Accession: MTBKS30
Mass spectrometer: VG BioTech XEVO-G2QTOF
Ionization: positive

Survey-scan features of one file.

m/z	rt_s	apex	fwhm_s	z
102.033	471	1.3e2	5	-
139.988	472	3.2e2	2	-
156.990	472	1.5e2	3	-
449.108	472	1.5e2	3	-
225.187	472	1.3e2	2	-
147.932	472	1.2e2	9	-
223.994	472	1.2e2	2	-
318.306	472	1.4e2	2	-
251.203	473	2.1e2	4	-
181.158	473	1.8e2	1	-
149.930	473	1.1e2	1	-
318.300	473	2.9e2	2	-
182.961	473	1.7e2	1	-
186.981	473	1.6e2	3	-
279.094	473	1.6e2	1	-
140.996	473	1.6e2	4	-
169.976	473	1.4e2	6	-
109.100	473	1.2e2	2	-
325.179	474	1.3e2	1	-
307.165	474	1.2e2	5	-
163.038	474	3.8e2	3	-
223.986	474	1.5e2	5	-
165.980	474	1.4e2	1	-
295.233	474	1.3e2	2	-
297.247	474	1.2e2	1	-
113.017	475	1.8e2	2	-
211.169	475	1.2e2	2	-
281.246	475	2.6e2	2	-
147.929	475	1.9e2	3	-
188.955	475	1.4e2	1	-
223.992	475	1.1e2	2	-
381.080	475	1.7e2	1	-
90.504	475	3.1e2	5	-
156.988	475	2.9e2	2	-
149.933	475	1.1e2	4	-
186.955	475	1.1e2	1	-
91.503	476	1.6e2	1	-
186.982	476	2.0e2	2	-
367.182	476	1.1e2	2	-
511.191	476	2.5e2	2	-
